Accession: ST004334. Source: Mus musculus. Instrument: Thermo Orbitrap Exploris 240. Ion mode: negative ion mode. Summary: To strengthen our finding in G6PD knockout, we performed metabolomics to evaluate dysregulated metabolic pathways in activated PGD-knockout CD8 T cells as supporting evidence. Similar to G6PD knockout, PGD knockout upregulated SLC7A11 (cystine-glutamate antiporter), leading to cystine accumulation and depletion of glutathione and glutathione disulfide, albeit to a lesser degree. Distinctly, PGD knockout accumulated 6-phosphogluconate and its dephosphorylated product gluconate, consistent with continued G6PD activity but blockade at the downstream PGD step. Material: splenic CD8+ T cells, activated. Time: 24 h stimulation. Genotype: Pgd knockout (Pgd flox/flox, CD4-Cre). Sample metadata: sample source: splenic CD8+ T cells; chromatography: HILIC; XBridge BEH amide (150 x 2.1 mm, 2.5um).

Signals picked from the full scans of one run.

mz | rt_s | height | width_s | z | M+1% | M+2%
575.998 | 940 | 1.1e6 | 25 | - | - | -
410.986 | 941 | 9.6e6 | 33 | 1 | 10 | -
492.990 | 941 | 8.5e6 | 29 | 1 | 12 | -
680.958 | 941 | 2.5e6 | 28 | - | - | -
565.969 | 941 | 1.3e6 | 25 | - | - | -
778.993 | 941 | 1.1e6 | 24 | - | - | -
639.957 | 941 | 9.3e5 | 25 | 1 | 19 | -
504.971 | 941 | 8.7e5 | 28 | 2 | 35 | -
202.079 | 942 | 1.2e6 | 28 | - | - | -
227.691 | 942 | 9.8e5 | 5 | - | - | -
721.960 | 942 | 9.6e5 | 21 | - | - | -
141.017 | 944 | 3.6e8 | 13 | 1 | 4 | 1
305.023 | 944 | 8.2e7 | 23 | 1 | 8 | 1
387.025 | 944 | 6.7e7 | 20 | 1 | 11 | 2
223.020 | 944 | 5.1e7 | 13 | 1 | 6 | 1
345.014 | 944 | 1.9e7 | 31 | 1 | 9 | 2
551.032 | 944 | 1.8e7 | 17 | 1 | 16 | 3
263.013 | 944 | 1.3e7 | 35 | 1 | 7 | 2
427.018 | 944 | 1.0e7 | 28 | 1 | 10 | 3
739.001 | 944 | 4.3e6 | 21 | 1 | 18 | 5
127.001 | 944 | 2.5e6 | 13 | 1 | 3 | -
545.972 | 944 | 1.5e6 | 25 | 1 | 17 | -
591.025 | 944 | 1.4e6 | 24 | - | - | -
750.981 | 944 | 1.1e6 | 18 | - | - | -
647.973 | 944 | 1.1e6 | 22 | - | - | -
606.971 | 944 | 1.1e6 | 25 | - | - | -
509.022 | 945 | 5.5e6 | 25 | - | - | -
627.976 | 945 | 2.3e6 | 21 | 1 | 13 | -
96.970 | 945 | 1.6e6 | 15 | - | - | -
615.996 | 945 | 1.6e6 | 19 | 2 | 40 | -
697.999 | 945 | 1.5e6 | 17 | 1 | 17 | -
926.968 | 945 | 1.3e6 | 21 | 1 | 27 | -
553.988 | 945 | 1.1e6 | 23 | - | - | -
469.029 | 946 | 3.6e7 | 19 | 1 | 12 | 3
633.036 | 946 | 8.7e6 | 15 | 1 | 16 | 4
574.994 | 946 | 8.1e6 | 25 | - | - | -
715.039 | 946 | 4.2e6 | 15 | 1 | 19 | 5
821.004 | 946 | 2.6e6 | 19 | - | - | -
762.962 | 946 | 2.1e6 | 25 | 1 | 20 | -
668.978 | 946 | 1.9e6 | 19 | 2 | 41 | -
844.965 | 946 | 1.7e6 | 22 | - | - | -
696.990 | 946 | 1.6e6 | 25 | - | - | -
780.002 | 946 | 9.8e5 | 15 | - | - | -
594.990 | 946 | 9.3e5 | 22 | - | - | -
656.997 | 947 | 5.9e6 | 22 | - | - | -
141.021 | 947 | 2.9e6 | 6 | - | - | -
586.975 | 947 | 2.2e6 | 21 | - | - | -
903.007 | 947 | 1.6e6 | 17 | 1 | 28 | 7
797.042 | 947 | 1.6e6 | 15 | - | - | -
709.980 | 947 | 1.5e6 | 19 | - | - | -
791.983 | 947 | 1.0e6 | 15 | 1 | 18 | -
227.693 | 947 | 9.6e5 | 6 | - | - | -
985.010 | 947 | 8.9e5 | 15 | 1 | 40 | 10
141.017 | 949 | 3.5e8 | 8 | - | - | -
181.010 | 949 | 7.9e6 | 11 | - | - | -
512.986 | 949 | 8.2e5 | 21 | - | - | -
446.963 | 949 | 8.1e5 | 24 | 1 | 11 | -
99.006 | 950 | 1.1e7 | 5 | - | - | -
598.955 | 950 | 1.6e6 | 32 | - | - | -
368.975 | 951 | 2.8e6 | 38 | - | - | -
450.979 | 951 | 2.4e6 | 37 | - | - | -
364.959 | 951 | 1.2e6 | 30 | - | - | -
516.951 | 951 | 1.2e6 | 36 | - | - | -
89.024 | 951 | 9.8e5 | 6 | - | - | -
246.981 | 952 | 7.7e6 | 42 | - | - | -
96.970 | 952 | 3.6e6 | 6 | - | - | -
282.958 | 952 | 1.8e6 | 34 | 1 | 6 | -
434.948 | 952 | 1.1e6 | 6 | 1 | 6 | -
204.971 | 953 | 2.6e6 | 6 | 1 | 3 | -
286.974 | 953 | 2.5e6 | 6 | 1 | 5 | -
178.973 | 953 | 2.1e6 | 18 | 1 | 3 | 2
94.981 | 953 | 1.4e6 | 5 | - | - | -
260.976 | 953 | 1.2e6 | 16 | 1 | 4 | -
352.944 | 953 | 1.2e6 | 5 | 1 | 6 | -
270.943 | 954 | 1.2e6 | 5 | - | - | -
96.970 | 958 | 4.9e6 | 6 | - | - | -
94.981 | 959 | 1.0e6 | 6 | - | - | -
96.970 | 961 | 4.6e6 | 6 | - | - | -
96.970 | 972 | 3.2e6 | 23 | - | - | -
94.981 | 972 | 9.7e5 | 7 | - | - | -
131.083 | 976 | 1.2e6 | 5 | - | - | -
94.981 | 976 | 1.1e6 | 13 | - | - | -
96.970 | 979 | 3.1e6 | 8 | - | - | -
131.083 | 980 | 4.5e6 | 10 | 1 | 5 | -
89.025 | 980 | 1.2e6 | 7 | - | - | -
141.017 | 983 | 3.5e6 | 7 | - | - | -
89.025 | 986 | 1.3e6 | 21 | - | - | -
96.970 | 992 | 2.2e6 | 9 | - | - | -
131.083 | 992 | 1.8e6 | 13 | - | - | -
172.958 | 1004 | 9.0e5 | 10 | - | - | -
94.981 | 1011 | 9.8e5 | 7 | - | - | -
172.958 | 1011 | 9.1e5 | 9 | - | - | -
96.970 | 1018 | 1.5e6 | 5 | - | - | -
89.024 | 1022 | 1.0e6 | 12 | - | - | -
173.104 | 1023 | 4.4e6 | 12 | 1 | 7 | -
96.970 | 1023 | 2.0e6 | 9 | - | - | -
131.083 | 1023 | 1.3e6 | 8 | 1 | 5 | -
172.958 | 1023 | 1.3e6 | 49 | - | - | -
94.981 | 1023 | 1.2e6 | 15 | - | - | -
131.083 | 1027 | 1.0e6 | 12 | - | - | -
94.981 | 1028 | 1.2e6 | 28 | - | - | -
89.024 | 1030 | 8.2e5 | 5 | - | - | -
145.098 | 1031 | 9.8e5 | 12 | 1 | 6 | -
96.970 | 1052 | 1.7e6 | 16 | - | - | -
96.970 | 1056 | 1.8e6 | 6 | - | - | -
191.020 | 1059 | 1.0e6 | 27 | - | - | -
96.970 | 1068 | 1.8e6 | 18 | - | - | -
191.020 | 1068 | 1.1e6 | 9 | - | - | -
94.981 | 1070 | 8.7e5 | 11 | - | - | -
174.947 | 1071 | 1.0e6 | 12 | - | - | -
194.906 | 1071 | 8.6e5 | 18 | - | - | -
89.025 | 1071 | 8.4e5 | 6 | - | - | -
174.947 | 1081 | 1.1e6 | 10 | - | - | -
194.906 | 1081 | 1.0e6 | 10 | - | - | -
96.970 | 1090 | 1.8e6 | 30 | - | - | -
94.981 | 1090 | 1.1e6 | 9 | - | - | -
191.020 | 1092 | 1.2e6 | 69 | 1 | 7 | 1
194.906 | 1100 | 1.2e6 | 23 | - | - | -
174.947 | 1104 | 1.4e6 | 23 | - | - | -
94.981 | 1106 | 9.6e5 | 11 | - | - | -
96.970 | 1107 | 1.7e6 | 11 | - | - | -
194.906 | 1115 | 1.2e6 | 33 | - | - | -
96.970 | 1127 | 1.7e6 | 20 | - | - | -
96.970 | 1135 | 1.6e6 | 11 | - | - | -
94.981 | 1135 | 1.1e6 | 11 | - | - | -
94.981 | 1140 | 1.0e6 | 7 | - | - | -
174.947 | 1144 | 1.6e6 | 40 | - | - | -
194.906 | 1144 | 1.1e6 | 7 | - | - | -
94.981 | 1144 | 1.0e6 | 20 | - | - | -
96.970 | 1148 | 1.4e6 | 9 | - | - | -
174.947 | 1149 | 1.6e6 | 7 | - | - | -
194.906 | 1149 | 1.1e6 | 39 | - | - | -
96.970 | 1153 | 1.4e6 | 17 | - | - | -
174.947 | 1160 | 1.6e6 | 9 | - | - | -
94.981 | 1166 | 1.1e6 | 17 | - | - | -
174.947 | 1173 | 1.6e6 | 22 | - | - | -
96.970 | 1188 | 1.1e6 | 9 | - | - | -
94.981 | 1192 | 1.1e6 | 32 | - | - | -
174.947 | 1194 | 1.6e6 | 9 | - | - | -
96.970 | 1196 | 1.1e6 | 13 | - | - | -
234.914 | 1198 | 9.9e5 | 135 | - | - | -
